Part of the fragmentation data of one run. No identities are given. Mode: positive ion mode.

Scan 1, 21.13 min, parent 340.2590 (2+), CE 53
454.353 | 5
453.361 | 15
452.360 | 19
344.310 | 16
343.306 | 37
340.259 | 50
331.756 | 14
331.254 | 12
326.280 | 12
277.730 | 10
277.229 | 43
276.728 | 50
228.179 | 6
228.159 | 5
227.677 | 9
227.175 | 27
226.191 | 5
213.679 | 11
213.178 | 22
211.152 | 13
210.149 | 49
209.165 | 22
183.158 | 8
182.154 | 31
163.644 | 10
154.123 | 6
128.071 | 12
117.139 | 7
111.044 | 13
110.060 | 9
101.116 | 12
100.112 | 100
100.076 | 6
83.086 | 21
83.049 | 8
82.065 | 11

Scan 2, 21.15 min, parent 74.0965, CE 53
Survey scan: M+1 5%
74.096 | 100

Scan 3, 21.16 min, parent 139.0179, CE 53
139.018 | 4
122.084 | 4
122.071 | 5
122.061 | 3
121.958 | 15
121.040 | 6
116.002 | 2
111.064 | 6
110.060 | 2
98.942 | 3
97.992 | 10
97.958 | 11
97.048 | 4
96.044 | 3
95.069 | 17
94.065 | 5
80.931 | 9
79.947 | 3
75.076 | 12
66.042 | 2
63.929 | 4
56.965 | 100

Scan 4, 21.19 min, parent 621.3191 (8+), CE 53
3257.551 | 28
2704.343 | 26
873.250 | 25
818.449 | 31
789.418 | 39
789.247 | 29
786.407 | 28
778.890 | 27
778.381 | 46
769.868 | 29
764.381 | 29
745.654 | 25
745.378 | 36
695.074 | 41
677.209 | 26
676.781 | 31
675.139 | 30
662.157 | 27
661.749 | 38
661.547 | 45
661.350 | 27
661.152 | 39
659.745 | 26
657.948 | 33
656.350 | 80
656.151 | 84
655.948 | 100
655.751 | 94
655.546 | 58
652.346 | 40
647.896 | 25
639.328 | 32
635.531 | 37
635.128 | 23
619.194 | 28
585.252 | 58

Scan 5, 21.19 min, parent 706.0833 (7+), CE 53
4458.647 | 19
2793.512 | 19
1994.542 | 18
1838.130 | 17
788.842 | 22
774.421 | 20
706.085 | 100
703.794 | 26
703.509 | 26
591.872 | 13
575.077 | 11
410.090 | 12

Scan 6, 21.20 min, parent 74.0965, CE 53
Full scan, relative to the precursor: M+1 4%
74.096 | 100

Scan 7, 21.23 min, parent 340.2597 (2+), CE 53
453.356 | 10
452.360 | 24
344.310 | 9
343.307 | 43
340.259 | 94
331.756 | 8
331.254 | 23
326.280 | 12
277.230 | 31
276.728 | 76
228.159 | 7
227.175 | 31
226.190 | 5
213.680 | 5
213.178 | 28
211.152 | 7
210.149 | 54
209.165 | 24
199.181 | 5
182.154 | 30
163.644 | 12
154.123 | 6
141.115 | 4
140.071 | 6
128.071 | 11
117.139 | 6
111.044 | 14
110.060 | 11
101.116 | 6
100.112 | 100
100.076 | 8
98.097 | 4
83.086 | 23
83.049 | 8
82.065 | 12
55.054 | 18

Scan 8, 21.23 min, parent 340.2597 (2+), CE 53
453.353 | 10
452.360 | 30
344.309 | 12
343.306 | 49
340.259 | 97
331.756 | 12
331.254 | 22
326.280 | 15
277.731 | 6
277.229 | 37
276.728 | 90
228.159 | 7
227.677 | 6
227.175 | 36
226.191 | 7
213.680 | 11
213.178 | 29
211.152 | 10
210.149 | 58
209.165 | 24
199.180 | 5
182.154 | 33
163.644 | 11
154.123 | 5
141.115 | 5
128.071 | 11
117.139 | 6
111.044 | 17
110.060 | 10
101.115 | 6
100.112 | 100
100.076 | 7
83.086 | 21
83.049 | 8
82.065 | 11
55.054 | 6

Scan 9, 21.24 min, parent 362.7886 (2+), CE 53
680.515 | 48
679.511 | 99
661.493 | 17
597.338 | 11
452.357 | 15
343.306 | 31
340.762 | 66
340.259 | 93
331.254 | 22
326.879 | 21
326.280 | 22
317.797 | 16
299.834 | 14
277.230 | 18
276.814 | 15
276.729 | 33
228.160 | 13
227.176 | 24
226.191 | 16
213.178 | 24
211.153 | 14
210.898 | 17
210.148 | 63
209.164 | 36
187.883 | 21
182.154 | 25
163.645 | 13
128.071 | 20
117.837 | 10
111.044 | 16
100.112 | 100
92.056 | 22
83.086 | 21
82.065 | 15
62.929 | 17
55.054 | 47

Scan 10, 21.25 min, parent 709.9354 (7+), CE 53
831.907 | 22
831.402 | 46
830.903 | 59
826.436 | 22
811.082 | 30
810.917 | 50
810.752 | 58
810.584 | 55
810.418 | 46
810.248 | 27
808.079 | 22
807.915 | 26
807.749 | 34
807.424 | 19
807.238 | 18
806.079 | 22
804.738 | 24
792.079 | 22
789.068 | 23
788.908 | 21
786.412 | 20
778.388 | 26
709.933 | 19
707.508 | 47
707.363 | 31
694.786 | 32
661.948 | 22
661.745 | 34
661.548 | 37
661.348 | 20
657.941 | 30
656.344 | 53
656.147 | 25
655.947 | 61
655.746 | 100
655.548 | 64

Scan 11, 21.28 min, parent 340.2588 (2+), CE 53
453.358 | 11
452.359 | 26
344.310 | 10
343.307 | 44
340.260 | 84
331.755 | 7
331.254 | 17
326.280 | 12
277.731 | 6
277.230 | 27
276.728 | 78
228.159 | 6
227.677 | 7
227.175 | 32
226.191 | 5
213.679 | 9
213.178 | 25
211.152 | 9
210.149 | 56
209.165 | 23
199.181 | 6
183.158 | 5
182.154 | 31
163.644 | 11
154.122 | 5
128.071 | 13
117.139 | 5
111.044 | 13
110.060 | 9
101.116 | 7
100.112 | 100
100.076 | 6
83.086 | 20
83.049 | 6
82.065 | 13
55.054 | 8

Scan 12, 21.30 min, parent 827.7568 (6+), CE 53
4680.594 | 39
2412.091 | 31
1435.838 | 43
1040.168 | 28
919.480 | 26
827.757 | 100
826.182 | 24
825.260 | 46
810.584 | 30
773.880 | 27
689.731 | 23
391.203 | 23
344.354 | 20

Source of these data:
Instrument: Thermo Q Exactive Orbitrap
Run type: pooled QC
Method: MS/MS positive mode
This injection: material: Cultured cells; chromatography: HILIC; SeQuant ZIC-pHILIC (150 x 4.2 mm, 5 um)
Dataset: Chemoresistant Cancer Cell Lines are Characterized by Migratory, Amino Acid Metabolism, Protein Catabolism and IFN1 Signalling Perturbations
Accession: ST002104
